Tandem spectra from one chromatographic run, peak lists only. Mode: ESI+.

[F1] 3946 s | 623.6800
- TOP, 50-100%: 267.2551; 324.3441; 605.6525
- HIGH, 15-50%: 268.2508; 300.2977; 323.3527; 356.4215; 369.3893; 536.6807; 606.7385

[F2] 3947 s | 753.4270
- TOP, 50-100%: 379.4068
- HIGH, 15-50%: 340.0104; 361.3852; 697.6726; 735.9125; 736.6035
- MID, 4-15%: 390.2463; 391.2848; 696.6262; 735.1024

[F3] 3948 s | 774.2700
- TOP, 50-100%: 149.0446; 184.0730; 221.0841; 225.0426; 239.0947
- HIGH, 15-50%: 167.0551; 222.0842; 223.0802; 295.1026; 299.0610

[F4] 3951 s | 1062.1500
- TOP, 50-100%: 524.5750; 538.5925
- HIGH, 15-50%: 272.2957
- MID, 4-15%: 120.9661; 184.0731; 282.3131; 296.3329; 300.3258; 537.5825; 539.3820

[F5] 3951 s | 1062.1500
- TOP, 50-100%: 524.6519; 538.6537
- HIGH, 15-50%: 525.7214
- MID, 4-15%: 431.4165; 459.3577; 526.6731; 537.9312; 752.6130; 1044.1653; 1044.9741

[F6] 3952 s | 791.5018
- TOP, 50-100%: 606.6326
- HIGH, 15-50%: 417.4695; 435.4408
- MID, 4-15%: 322.0075; 605.6573; 773.8934; 774.5676
- LOW, 0-4%: 761.5869

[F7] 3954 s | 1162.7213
- TOP, 50-100%: 605.4989; 1146.0018
- HIGH, 15-50%: 436.4461; 524.7600; 603.7416; 604.7163; 640.7631; 938.7958; 1076.2136; 1146.8931

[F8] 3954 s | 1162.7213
- TOP, 50-100%: 604.6136
- HIGH, 15-50%: 576.5074; 587.2949; 638.7422; 880.8311; 1145.4050
- MID, 4-15%: 865.7629; 1008.9640; 1103.1759; 1119.1267

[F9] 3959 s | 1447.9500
- TOP, 50-100%: 847.5137; 849.5269; 873.5126; 875.5458
- HIGH, 15-50%: 573.5423; 575.5801; 599.5872; 601.5881
- MID, 4-15%: 821.5389; 901.5544

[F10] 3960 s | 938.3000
- TOP, 50-100%: 237.0789
- HIGH, 15-50%: 238.0793; 239.0754
- MID, 4-15%: 223.0633; 311.0974

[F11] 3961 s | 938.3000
- TOP, 50-100%: 237.0372
- HIGH, 15-50%: 238.0209; 238.9881
- MID, 4-15%: 207.0023; 311.0488; 312.0726; 355.0554; 371.0454; 919.9423; 920.9475

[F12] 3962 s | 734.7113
- TOP, 50-100%: 184.0098; 658.8103; 676.6586; 716.7518
- HIGH, 15-50%: 463.4098; 465.4854; 519.6063; 573.5884; 715.8307; 717.7172

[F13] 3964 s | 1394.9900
- TOP, 50-100%: 575.6467; 821.6997
- HIGH, 15-50%: 547.3485; 821.0896; 847.7435; 848.5712; 849.5422
- MID, 4-15%: 573.4746; 574.7679; 822.6278

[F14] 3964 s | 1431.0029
- TOP, 50-100%: 857.6449; 1412.8588
- HIGH, 15-50%: 575.8016; 843.4363; 853.5964; 867.5610; 871.7366; 885.6436; 1177.9384; 1324.1959

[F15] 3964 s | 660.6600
- TOP, 50-100%: 264.2682; 265.2715
- HIGH, 15-50%: 266.2747; 282.2789; 283.2821; 292.2994; 293.3028; 642.6451
- MID, 4-15%: 253.2716; 294.3059

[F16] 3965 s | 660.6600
- TOP, 50-100%: 642.7121
- HIGH, 15-50%: 264.2736; 265.2412; 641.8006
- MID, 4-15%: 266.2283; 292.3025; 293.2762; 294.2766; 629.7560; 630.7063

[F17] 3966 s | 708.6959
- TOP, 50-100%: 690.7303
- HIGH, 15-50%: 632.7928; 650.6786; 691.7168
- MID, 4-15%: 439.3780; 465.5032; 482.5555; 493.5355; 652.6866; 672.7750

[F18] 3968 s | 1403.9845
- TOP, 50-100%: 576.3903; 1385.9264
- HIGH, 15-50%: 550.6774; 788.0625; 851.4945; 1096.4191; 1254.1345; 1275.9276; 1368.0688; 1368.8253

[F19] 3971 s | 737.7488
- TOP, 50-100%: 702.6411; 719.7064
- HIGH, 15-50%: 681.6549; 720.6814
- MID, 4-15%: 632.8125; 650.8373; 677.7883; 679.6261; 695.6456; 701.6754

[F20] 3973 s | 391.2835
- TOP, 50-100%: 148.9897; 279.1079
- HIGH, 15-50%: 113.0508; 166.9898; 261.0009
- MID, 4-15%: 71.0718; 373.2858

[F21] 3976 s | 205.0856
- TOP, 50-100%: 149.0280; 187.1169
- HIGH, 15-50%: 104.1206; 121.1145; 135.1441; 163.1389; 164.0975; 177.1481; 188.2241
- MID, 4-15%: 146.1749

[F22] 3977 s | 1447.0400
- TOP, 50-100%: 853.5195; 854.5107; 871.4990; 872.5336
- HIGH, 15-50%: 575.5356
- MID, 4-15%: 576.5541; 844.5919; 873.5405; 899.5236; 900.6140

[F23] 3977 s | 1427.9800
- TOP, 50-100%: 274.9688
- HIGH, 15-50%: 275.9721; 276.9728; 576.5053; 577.5086; 578.5121
- MID, 4-15%: 95.0856; 121.1007; 256.9583; 575.5015

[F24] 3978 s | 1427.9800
- TOP, 50-100%: 850.5707; 851.5571; 852.5571
- HIGH, 15-50%: 576.5790; 577.5533; 578.5702; 849.5806; 853.5616
- MID, 4-15%: 575.6647; 880.6053

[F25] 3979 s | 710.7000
- TOP, 50-100%: 652.7295; 654.5308; 655.5566; 692.7157
- HIGH, 15-50%: 675.6696; 691.9105; 693.5646
- MID, 4-15%: 579.7079; 647.6880; 674.7551

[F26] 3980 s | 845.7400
- TOP, 50-100%: 184.0000; 660.6321
- HIGH, 15-50%: 827.8169
- MID, 4-15%: 184.9452; 593.4039; 659.6964

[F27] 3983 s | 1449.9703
- TOP, 50-100%: 849.5142; 875.5448
- HIGH, 15-50%: 575.5568; 601.6051; 847.5243; 877.5601
- MID, 4-15%: 573.5765; 603.5835; 857.5975; 903.6624

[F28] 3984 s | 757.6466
- TOP, 50-100%: 739.7842
- HIGH, 15-50%: 393.3410; 505.4737; 699.6959; 738.7942
- MID, 4-15%: 390.3184; 392.3186; 616.6693; 697.5901; 740.6749

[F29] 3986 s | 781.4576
- TOP, 50-100%: 407.3892
- HIGH, 15-50%: 339.9652; 389.3917; 764.3280

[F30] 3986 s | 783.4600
- TOP, 50-100%: 407.3896; 408.4539; 409.4461
- HIGH, 15-50%: 390.4578; 391.4106; 765.9513; 766.5974
- MID, 4-15%: 342.0737; 724.6691; 765.2139

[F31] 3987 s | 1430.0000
- TOP, 50-100%: 851.7769; 853.7593; 854.6240
- HIGH, 15-50%: 821.8721; 834.5830; 852.5428; 855.7886; 1300.1979; 1395.2197; 1413.7822

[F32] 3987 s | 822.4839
- TOP, 50-100%: 548.5491; 804.7043
- HIGH, 15-50%: 521.6415; 523.6334; 551.5660; 642.7803; 779.7290; 786.7622; 805.5975
- MID, 4-15%: 547.6071

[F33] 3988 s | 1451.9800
- TOP, 50-100%: 849.5693; 850.5640; 875.6030; 876.5676; 877.5547
- HIGH, 15-50%: 575.5844; 576.5516; 601.5922; 602.5986; 851.5565

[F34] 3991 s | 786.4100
- TOP, 50-100%: 184.0242
- HIGH, 15-50%: 768.7228
- MID, 4-15%: 364.2766; 392.4064; 550.6241; 767.7805
- LOW, 0-4%: 423.4445; 601.6837; 769.7081

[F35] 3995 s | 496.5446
- TOP, 50-100%: 268.3256; 479.5553
- HIGH, 15-50%: 296.3403; 440.2939
- MID, 4-15%: 272.3136; 297.3004; 439.4436; 441.3041; 450.6817; 480.4601

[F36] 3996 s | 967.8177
- TOP, 50-100%: 685.5884
- MID, 4-15%: 559.5096; 560.5287; 950.0221
- LOW, 0-4%: 408.2471; 948.9683

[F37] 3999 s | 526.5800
- TOP, 50-100%: 526.5832
- MID, 4-15%: 268.2998; 269.3032; 296.3310; 297.3343; 507.5696; 508.5731
- LOW, 0-4%: 270.3066; 273.2978; 298.3377

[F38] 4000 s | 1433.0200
- TOP, 50-100%: 575.6013; 831.6060; 858.6567; 859.4899; 1414.1749; 1415.3458; 1416.1610
- HIGH, 15-50%: 853.6102; 857.7311; 871.5577

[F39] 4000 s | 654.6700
- TOP, 50-100%: 636.6555
- HIGH, 15-50%: 285.2976
- MID, 4-15%: 266.2837; 267.2873; 284.2942; 286.3005; 292.2991; 303.3076; 369.3917; 618.6451

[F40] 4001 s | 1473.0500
- TOP, 50-100%: 854.5198; 871.5415; 872.5325; 879.5438; 880.5426; 897.5940; 898.5680
- HIGH, 15-50%: 853.5249; 899.5756; 900.6296

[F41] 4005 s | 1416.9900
- TOP, 50-100%: 843.4788; 1357.1427; 1399.0779
- HIGH, 15-50%: 547.5491; 820.9584; 825.5409; 830.8187; 840.6328; 853.5754; 1171.0999

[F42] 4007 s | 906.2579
- TOP, 50-100%: 221.0840; 355.0695; 359.0278
- HIGH, 15-50%: 149.0446; 225.0425; 239.0945; 281.0505; 299.0611; 341.0171; 429.0881

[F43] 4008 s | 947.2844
- TOP, 50-100%: 929.0281; 929.9709
- HIGH, 15-50%: 763.7961; 883.8212; 886.7991; 887.7772; 888.7726; 894.3344; 911.1798; 914.7556

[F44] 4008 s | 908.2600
- TOP, 50-100%: 149.0445; 221.0840; 225.0426; 299.0611; 355.0695; 357.0669; 359.0278
- HIGH, 15-50%: 239.0943; 356.0699; 361.0254

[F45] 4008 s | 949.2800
- TOP, 50-100%: 930.9495; 932.0205
- HIGH, 15-50%: 551.7083; 577.6401; 615.6007; 731.7775; 888.8171; 890.0615; 898.8003; 914.0281

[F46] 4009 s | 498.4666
- TOP, 50-100%: 498.4662
- MID, 4-15%: 497.5486
- LOW, 0-4%: 498.2545; 498.2886; 498.3235; 498.3498; 498.6614

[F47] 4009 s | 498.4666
- TOP, 50-100%: 339.4164; 479.5661
- HIGH, 15-50%: 338.3800; 480.5067

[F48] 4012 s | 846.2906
- TOP, 50-100%: 149.0446; 184.0730; 221.0840; 225.0425; 239.0945
- HIGH, 15-50%: 167.0549; 222.0844; 226.0425; 281.0506; 299.0611

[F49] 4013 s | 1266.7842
- TOP, 50-100%: 1106.9341
- HIGH, 15-50%: 608.7336; 1249.2587; 1250.3054
- MID, 4-15%: 605.6720; 606.7739; 607.6354; 627.7518; 661.3381; 682.4020

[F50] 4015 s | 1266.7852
- TOP, 50-100%: 606.6017; 607.6753; 1105.8492
- HIGH, 15-50%: 605.6139; 660.5453; 661.6837; 1248.5698; 1249.2521
- MID, 4-15%: 662.4529; 1207.4413

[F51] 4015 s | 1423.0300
- TOP, 50-100%: 849.5521
- HIGH, 15-50%: 575.5425; 847.5875; 848.5258; 850.5588
- MID, 4-15%: 547.5535; 821.4513; 831.5981; 875.8147; 877.6937

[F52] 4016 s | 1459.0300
- TOP, 50-100%: 871.5522; 885.4547
- HIGH, 15-50%: 839.4158; 853.5413; 867.7271; 872.2664; 899.6680; 1441.3250
- MID, 4-15%: 865.4626; 897.5825

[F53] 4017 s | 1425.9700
- TOP, 50-100%: 849.4974; 851.5276; 877.5707
- HIGH, 15-50%: 549.5317; 575.5424; 576.5405; 577.5583; 603.5905; 823.5372; 850.5104

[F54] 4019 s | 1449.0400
- TOP, 50-100%: 849.5269; 875.5198
- HIGH, 15-50%: 575.5707; 601.5212; 847.5233; 855.9261; 872.5842; 873.6039; 874.5930; 877.6545

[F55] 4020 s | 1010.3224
- TOP, 50-100%: 236.9939
- HIGH, 15-50%: 311.0710
- MID, 4-15%: 355.1411; 371.0606; 408.3829; 429.0917; 445.1572; 459.1728; 603.6370; 607.1843

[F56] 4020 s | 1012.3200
- TOP, 50-100%: 237.0786
- HIGH, 15-50%: 238.0790; 239.0755
- MID, 4-15%: 184.0732; 223.0643; 225.0442; 311.0957
- LOW, 0-4%: 221.0840; 313.0962

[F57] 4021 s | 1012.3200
- TOP, 50-100%: 236.9764
- HIGH, 15-50%: 238.0537; 239.0249; 311.0244; 603.6874; 604.5320
- MID, 4-15%: 371.1607; 408.3471; 409.3878; 994.8787

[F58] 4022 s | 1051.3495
- TOP, 50-100%: 490.3906; 491.4409; 603.5999
- HIGH, 15-50%: 450.4220; 525.8160; 526.7360; 1034.0471; 1035.0533
- MID, 4-15%: 527.7290; 995.2684

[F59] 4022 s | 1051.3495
- TOP, 50-100%: 490.3071; 526.5819
- HIGH, 15-50%: 184.0729; 491.3097; 524.5771; 525.5793
- MID, 4-15%: 527.5853
- LOW, 0-4%: 278.2389; 579.4646; 997.0234

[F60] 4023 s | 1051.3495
- TOP, 50-100%: 490.3867; 526.6715
- HIGH, 15-50%: 491.4658; 524.6810; 525.6556; 527.8003; 1033.0806; 1034.0675
- MID, 4-15%: 392.4716; 603.7889

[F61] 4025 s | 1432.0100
- TOP, 50-100%: 857.4663; 1372.4028; 1414.3752
- HIGH, 15-50%: 474.4717; 545.5117; 758.5049; 839.5616; 853.5430; 886.2361; 1191.0537

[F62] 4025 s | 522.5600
- TOP, 50-100%: 522.6927
- MID, 4-15%: 521.7946

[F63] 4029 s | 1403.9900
- TOP, 50-100%: 577.5924; 826.5814; 854.7717; 870.5165; 953.5403; 1346.2701
- HIGH, 15-50%: 825.6318; 1344.5723; 1366.0790; 1385.3344

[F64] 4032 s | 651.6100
- TOP, 50-100%: 369.4217
- HIGH, 15-50%: 633.7792
- MID, 4-15%: 257.2805; 259.3190; 287.3129; 327.3331; 355.4095; 539.6789; 632.7637
- LOW, 0-4%: 273.2852

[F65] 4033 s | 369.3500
- TOP, 50-100%: 135.0822; 161.1087; 203.1520; 233.1906; 243.1900; 257.1965; 259.2169; 287.2838; 369.3485
- HIGH, 15-50%: 175.1176

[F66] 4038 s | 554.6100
- TOP, 50-100%: 554.6142
- HIGH, 15-50%: 296.3313; 297.3346; 535.6013
- MID, 4-15%: 298.3381; 301.3296; 536.6050
- LOW, 0-4%: 282.3154; 283.3192; 300.3260

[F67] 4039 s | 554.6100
- TOP, 50-100%: 535.8615
- LOW, 0-4%: 536.8093

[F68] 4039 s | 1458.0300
- TOP, 50-100%: 851.8524; 881.7972; 882.6135; 1439.3477; 1440.4728
- HIGH, 15-50%: 619.0836; 853.8125; 854.5270; 880.6550; 883.6804

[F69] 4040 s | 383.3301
- TOP, 50-100%: 365.3123
- MID, 4-15%: 157.0742; 163.1969; 191.2264; 243.2465; 247.2440; 271.2203; 323.2183; 327.0980; 366.2845

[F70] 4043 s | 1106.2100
- TOP, 50-100%: 552.7867; 553.7194; 554.6456
- LOW, 0-4%: 555.3921

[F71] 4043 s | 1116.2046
- TOP, 50-100%: 552.7296; 564.6708
- MID, 4-15%: 532.5732; 1098.1257
- LOW, 0-4%: 565.6959

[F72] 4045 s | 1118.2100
- TOP, 50-100%: 552.6390; 566.6637
- HIGH, 15-50%: 553.6742; 565.7127
- MID, 4-15%: 532.3486; 533.4454; 554.6436; 564.6198

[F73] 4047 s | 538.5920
- TOP, 50-100%: 520.7606
- HIGH, 15-50%: 282.3372; 296.3403
- MID, 4-15%: 505.0973; 521.6722

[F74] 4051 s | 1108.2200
- TOP, 50-100%: 553.6101; 554.6135; 555.6168
- HIGH, 15-50%: 556.6198
- MID, 4-15%: 297.3332; 552.6076

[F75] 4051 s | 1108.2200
- TOP, 50-100%: 553.7243; 554.6837; 555.6461
- HIGH, 15-50%: 552.7141; 556.6390

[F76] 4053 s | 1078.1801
- TOP, 50-100%: 524.5765; 525.5799; 553.6105; 554.6138
- HIGH, 15-50%: 526.5832; 552.6073
- MID, 4-15%: 296.3311; 297.3342

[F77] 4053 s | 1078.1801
- TOP, 50-100%: 524.6736; 525.6501; 552.6842; 553.6615
- HIGH, 15-50%: 526.6148; 554.6227

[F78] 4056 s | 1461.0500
- TOP, 50-100%: 575.6594; 858.5870; 867.5551; 868.6079; 871.5480; 885.5800; 886.7186; 887.6776; 1375.9257
- HIGH, 15-50%: 1443.1484

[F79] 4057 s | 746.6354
- TOP, 50-100%: 552.6879; 605.6493
- MID, 4-15%: 184.0399; 553.4438; 728.7760; 729.6820

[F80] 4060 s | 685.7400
- TOP, 50-100%: 554.6132
- HIGH, 15-50%: 132.1380; 553.6100
- MID, 4-15%: 133.1413; 552.6057

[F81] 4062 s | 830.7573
- TOP, 50-100%: 689.6890; 812.8533
- HIGH, 15-50%: 184.0117; 578.4755; 579.3413; 645.6680; 753.5471; 813.8870
- MID, 4-15%: 577.4562; 770.8203

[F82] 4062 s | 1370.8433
- TOP, 50-100%: 1354.3380
- HIGH, 15-50%: 745.6167; 769.6265; 797.5709; 823.5131; 849.6199; 1274.1604; 1313.3553; 1332.4773; 1353.6625

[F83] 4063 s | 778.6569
- TOP, 50-100%: 743.6583
- HIGH, 15-50%: 761.6785
- MID, 4-15%: 760.8606
- LOW, 0-4%: 731.6454

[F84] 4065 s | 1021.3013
- TOP, 50-100%: 468.5350; 552.7417; 553.7312; 613.7045; 1002.9355
- HIGH, 15-50%: 408.2343; 469.4784; 630.6606; 631.6411; 656.6576

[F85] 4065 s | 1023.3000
- TOP, 50-100%: 1005.2986; 1006.0487
- HIGH, 15-50%: 490.2567; 561.6050; 603.6332; 632.6641; 658.6459; 742.6489; 766.9293; 946.9771

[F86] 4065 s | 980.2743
- TOP, 50-100%: 149.0446; 221.0839; 225.0425; 281.0506; 299.0611; 355.0694; 359.0277
- HIGH, 15-50%: 239.0945; 341.0170; 415.0356

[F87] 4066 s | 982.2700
- TOP, 50-100%: 149.0445; 221.0839; 225.0424; 239.0942; 281.0504; 299.0609; 355.0693; 359.0275
- HIGH, 15-50%: 360.0276; 361.0254

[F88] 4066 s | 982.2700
- TOP, 50-100%: 281.0570; 355.0714; 429.1166; 430.1194; 431.1358; 503.1528; 504.1631; 505.1543
- HIGH, 15-50%: 282.0223; 341.0257

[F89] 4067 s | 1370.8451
- TOP, 50-100%: 768.6449; 822.5565; 849.5916; 968.0811; 1207.9597; 1254.5438; 1311.2073; 1353.3091; 1354.3657
- HIGH, 15-50%: 1031.2437

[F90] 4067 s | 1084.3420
- TOP, 50-100%: 237.0874
- HIGH, 15-50%: 238.0695; 311.1540; 355.1699; 830.3940
- MID, 4-15%: 312.2579; 356.1989; 385.4098; 904.4327; 1067.2463

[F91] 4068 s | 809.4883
- TOP, 50-100%: 435.4832
- HIGH, 15-50%: 417.5054; 792.5569
- MID, 4-15%: 340.0075; 750.6324; 791.7878

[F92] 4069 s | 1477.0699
- TOP, 50-100%: 875.5513; 877.6333
- HIGH, 15-50%: 575.5223; 601.5862; 603.6268; 849.5297; 873.5089; 876.5879; 901.5830; 903.6000

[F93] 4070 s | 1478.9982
- TOP, 50-100%: 274.9689; 603.5341
- MID, 4-15%: 95.0855; 109.1011; 121.1011; 256.9581; 265.2520; 877.4940
- LOW, 0-4%: 602.5201; 604.5358

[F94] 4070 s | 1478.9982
- TOP, 50-100%: 877.5576
- HIGH, 15-50%: 603.5891
- MID, 4-15%: 859.5803; 875.5963; 876.7563; 878.5592
- LOW, 0-4%: 849.5380; 879.5465; 904.5837; 905.5751

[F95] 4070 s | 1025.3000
- TOP, 50-100%: 1007.0334; 1007.9386
- HIGH, 15-50%: 339.9689; 604.0739; 708.8364; 910.3198; 964.1260; 995.7769; 1006.0350; 1009.1077

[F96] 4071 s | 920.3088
- TOP, 50-100%: 149.0444; 221.0838; 225.0423; 239.0943
- HIGH, 15-50%: 167.0550; 281.0504; 295.1025; 299.0609
- MID, 4-15%: 355.0690; 369.1207

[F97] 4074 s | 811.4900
- TOP, 50-100%: 419.4404; 435.4330; 436.4583; 437.4525; 794.2651
- HIGH, 15-50%: 339.9110; 342.0555; 417.4294; 418.4144; 793.0448

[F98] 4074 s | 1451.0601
- TOP, 50-100%: 274.9689
- HIGH, 15-50%: 576.5039; 601.5175
- MID, 4-15%: 256.9583; 275.9723; 575.5025; 577.5159; 602.5205; 1268.5953; 1297.2532

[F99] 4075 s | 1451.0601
- TOP, 50-100%: 849.5984; 875.6110; 876.6140; 877.6110
- HIGH, 15-50%: 575.5602; 576.5654; 601.6237; 603.6738; 850.6569; 873.6228

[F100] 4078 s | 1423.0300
- TOP, 50-100%: 849.5953
- HIGH, 15-50%: 575.5782; 821.6602; 822.5421; 848.3997; 850.5461; 1405.3407
- MID, 4-15%: 573.6378; 847.6040; 876.5492

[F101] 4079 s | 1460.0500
- TOP, 50-100%: 849.5853; 853.6411; 884.9454; 885.7219; 899.7959; 1424.1417; 1442.0032
- HIGH, 15-50%: 575.7406; 867.5306; 871.5703

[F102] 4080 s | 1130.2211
- TOP, 50-100%: 552.6068; 578.6218
- HIGH, 15-50%: 296.3319
- MID, 4-15%: 107.0942; 174.8127; 309.7824; 448.0271; 498.3246; 910.0887; 993.9113

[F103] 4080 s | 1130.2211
- TOP, 50-100%: 552.6783; 578.7054
- MID, 4-15%: 553.7646
- LOW, 0-4%: 1112.1566

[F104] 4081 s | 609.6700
- TOP, 50-100%: 355.1069
- HIGH, 15-50%: 356.3281; 590.7715; 591.6818
- MID, 4-15%: 357.4331; 371.2570; 553.5620; 563.7075; 577.2114; 592.9008

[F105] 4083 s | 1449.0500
- TOP, 50-100%: 849.6001; 873.6232
- HIGH, 15-50%: 575.5770; 850.5814; 855.5673; 871.6603; 872.6569; 874.5818; 875.5913; 1431.3165

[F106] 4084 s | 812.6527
- TOP, 50-100%: 183.9775; 544.4697; 795.7463
- HIGH, 15-50%: 543.5271; 796.7278
- MID, 4-15%: 390.2701; 606.6700; 628.5349; 726.0696; 753.7726

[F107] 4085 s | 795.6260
- TOP, 50-100%: 197.0368; 777.7533
- HIGH, 15-50%: 543.4896; 585.6765; 599.7042; 713.5753; 739.6538; 763.7300
- MID, 4-15%: 611.7106; 645.6227

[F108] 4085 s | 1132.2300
- TOP, 50-100%: 552.6064; 580.6366
- HIGH, 15-50%: 553.6088; 579.6263
- MID, 4-15%: 300.3248; 480.5434; 554.6159; 578.6227
- LOW, 0-4%: 162.8182; 868.7441

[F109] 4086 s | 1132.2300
- TOP, 50-100%: 552.6845; 580.7336
- HIGH, 15-50%: 553.6880; 579.7380
- MID, 4-15%: 554.7207; 578.7190

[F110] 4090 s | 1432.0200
- TOP, 50-100%: 853.7443; 854.6536; 1414.2657
- HIGH, 15-50%: 580.5546; 826.8884; 852.5902; 1372.3113; 1373.0909; 1396.3181; 1415.1587

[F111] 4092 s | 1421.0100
- TOP, 50-100%: 573.6079; 845.6584; 849.6533; 871.6470; 872.6248; 873.5629; 1403.3679
- HIGH, 15-50%: 821.5450; 1114.9977; 1386.1666

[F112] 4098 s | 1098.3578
- TOP, 50-100%: 223.0630; 225.0424; 251.0944
- HIGH, 15-50%: 149.0449; 221.0839; 252.0954; 299.0602
- MID, 4-15%: 226.0428; 281.0495; 392.3298

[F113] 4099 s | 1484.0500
- TOP, 50-100%: 274.9685
- HIGH, 15-50%: 276.9739; 603.5339; 604.5380; 605.5395; 606.5464
- MID, 4-15%: 256.9581; 275.9719; 607.5456; 1298.5355

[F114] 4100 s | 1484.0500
- TOP, 50-100%: 878.6290; 879.5632; 880.5510
- HIGH, 15-50%: 604.5615; 605.6390; 606.7069; 877.5090; 881.5361
- MID, 4-15%: 603.8813; 891.5171

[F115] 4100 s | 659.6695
- TOP, 50-100%: 95.0854; 97.1011; 109.1011; 113.0596; 123.1166; 137.1323; 659.6776
- HIGH, 15-50%: 111.1168; 151.1479; 155.1064

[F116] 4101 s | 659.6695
- TOP, 50-100%: 641.6931
- MID, 4-15%: 309.2766; 323.3214; 337.3450; 351.3982; 365.3780; 393.3880; 407.3541; 435.4198; 449.4377

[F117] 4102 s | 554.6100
- TOP, 50-100%: 535.8034
- MID, 4-15%: 536.7842

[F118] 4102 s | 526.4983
- TOP, 50-100%: 526.4972
- LOW, 0-4%: 268.2996; 269.3031; 297.3344; 507.5688; 511.4691

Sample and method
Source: Homo sapiens
Mass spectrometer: LTQ Orbitrap Velos
Preparation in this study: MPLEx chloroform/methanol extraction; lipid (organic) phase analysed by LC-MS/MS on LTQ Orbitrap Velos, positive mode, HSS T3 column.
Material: primary human airway epithelial cells
Extract: MPLEx chloroform/methanol, organic phase
Treatment: icMERS-CoV infection
Method: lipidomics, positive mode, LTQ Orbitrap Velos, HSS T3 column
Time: 0 h
Study: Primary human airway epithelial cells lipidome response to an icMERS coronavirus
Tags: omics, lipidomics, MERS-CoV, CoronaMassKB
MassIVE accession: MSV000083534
